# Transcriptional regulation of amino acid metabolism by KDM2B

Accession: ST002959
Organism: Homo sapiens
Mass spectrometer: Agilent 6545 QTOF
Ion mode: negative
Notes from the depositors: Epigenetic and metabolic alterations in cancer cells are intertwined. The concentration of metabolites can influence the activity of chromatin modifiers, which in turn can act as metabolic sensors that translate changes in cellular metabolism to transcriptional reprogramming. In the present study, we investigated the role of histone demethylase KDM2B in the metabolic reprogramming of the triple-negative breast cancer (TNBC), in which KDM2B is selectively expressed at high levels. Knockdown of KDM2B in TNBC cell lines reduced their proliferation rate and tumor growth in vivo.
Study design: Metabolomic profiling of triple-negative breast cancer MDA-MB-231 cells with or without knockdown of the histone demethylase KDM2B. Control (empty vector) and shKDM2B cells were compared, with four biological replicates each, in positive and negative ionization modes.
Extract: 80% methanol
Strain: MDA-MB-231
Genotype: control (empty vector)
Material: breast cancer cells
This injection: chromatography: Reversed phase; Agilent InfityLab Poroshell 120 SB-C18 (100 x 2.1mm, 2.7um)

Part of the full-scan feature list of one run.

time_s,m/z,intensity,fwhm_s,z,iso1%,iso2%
84,598.9403,6.0e4,3,-,-,-
84,601.0087,5.3e4,8,-,-,-
84,243.0275,3.0e5,3,-,-,-
84,189.0204,2.9e5,3,-,-,-
84,954.9977,2.8e5,4,1,32,-
84,456.0761,2.8e5,3,2,29,-
84,517.9679,2.6e5,3,-,-,-
84,575.9513,2.4e5,3,1,17,-
84,638.0053,2.2e5,3,-,-,-
84,498.9789,1.9e5,3,-,-,-
84,918.9996,1.9e5,3,-,-,-
84,976.9830,1.9e5,4,-,-,-
84,386.0170,1.8e5,3,-,-,-
84,514.0257,1.8e5,3,-,-,-
84,573.9512,1.7e5,3,-,-,-
84,595.9576,1.7e5,12,-,-,-
84,158.0133,1.5e5,5,-,-,-
84,256.9597,1.5e5,3,-,-,-
84,554.0088,1.5e5,3,-,-,-
84,487.9875,1.5e5,3,-,-,-
84,420.0215,1.3e5,3,-,-,-
84,290.0880,1.2e5,3,-,-,-
84,627.9231,9.3e4,4,-,-,-
84,700.0045,8.9e4,3,-,-,-
84,188.0237,8.3e4,3,-,-,-
84,211.0005,8.3e4,4,-,-,-
84,998.9644,8.2e4,3,-,-,-
84,329.0217,7.5e4,3,-,-,-
84,438.0828,7.3e4,2,-,-,-
84,1020.9446,6.7e4,3,-,-,-
84,476.0223,5.5e4,3,-,-,-
84,390.0321,5.1e4,3,-,-,-
84,633.9092,3.4e4,5,-,-,-
85,119.0335,2.8e5,6,-,-,-
85,933.0180,2.5e5,3,1,21,-
85,207.0504,1.9e5,20,-,-,-
85,891.0324,1.3e5,3,-,-,-
85,102.0182,1.1e5,6,-,-,-
85,157.0254,8.1e4,6,-,-,-
85,913.0098,5.8e4,3,-,-,-
85,263.0578,5.4e4,4,-,-,-
85,1056.9458,4.5e4,4,-,-,-
86,499.9753,3.2e5,7,1,17,38
86,463.9998,2.9e5,6,-,-,-
86,482.1023,2.8e5,3,1,26,-
86,869.0492,1.6e5,3,-,-,-
86,663.9673,1.4e5,3,-,-,-
86,561.9765,1.4e5,6,-,-,-
86,645.0405,1.2e5,3,-,-,-
86,539.9938,1.2e5,5,-,-,-
86,543.9440,1.1e5,15,-,-,-
86,497.1023,9.7e4,3,-,-,-
86,504.0840,8.4e4,4,-,-,-
86,852.0082,7.3e4,4,-,-,-
86,510.0037,7.0e4,7,-,-,-
86,137.0231,6.5e4,11,-,-,-
86,1034.9648,5.6e4,4,-,-,-
86,141.0178,3.6e4,7,-,-,-
86,408.9767,3.2e5,3,-,-,-
86,482.9608,3.1e5,15,-,-,-
86,598.0222,2.9e5,3,-,-,-
86,348.9732,1.9e5,3,-,-,-
86,264.0157,1.6e5,3,-,-,-
86,216.0192,1.5e5,5,-,-,-
86,304.9910,1.1e5,3,-,-,-
86,255.9842,9.9e4,4,-,-,-
86,764.0507,9.7e4,3,-,-,-
86,350.9496,9.5e4,3,-,-,-
86,428.9144,9.1e4,3,-,-,-
86,206.9459,8.5e4,3,-,-,-
86,762.0774,8.1e4,3,-,-,-
86,701.9846,7.7e4,4,-,-,-
86,294.0059,6.6e4,3,-,-,-
86,604.9058,6.1e4,12,-,-,-
86,448.8985,5.7e4,3,-,-,-
86,873.9902,4.7e4,3,-,-,-
86,949.0134,4.5e4,3,-,-,-
86,313.9427,4.2e4,4,-,-,-
86,221.1209,3.6e4,18,-,-,-
87,479.0332,2.8e5,3,-,-,-
87,421.0053,2.3e5,3,-,-,-
87,391.0160,1.9e5,4,-,-,-
87,705.9564,1.9e5,3,-,-,-
87,328.8715,1.6e5,3,-,-,-
87,280.9419,1.4e5,5,-,-,-
87,485.1017,1.4e5,6,-,-,-
87,308.8867,1.3e5,4,-,-,-
87,306.8898,1.2e5,3,-,-,-
87,504.9430,8.8e4,15,-,-,-
87,312.9289,8.0e4,4,-,-,-
87,372.9324,8.0e4,3,-,-,-
87,315.9875,7.5e4,4,-,-,-
87,830.0270,6.0e4,3,-,-,-
87,531.9869,5.8e4,4,-,-,-
87,311.9460,4.9e4,4,-,-,-
87,594.8766,3.9e4,11,-,-,-
88,235.0265,2.5e5,5,-,-,-
88,302.0496,2.4e5,4,-,-,-
88,126.0183,1.7e5,4,-,-,-
88,330.8691,1.4e5,3,-,-,-
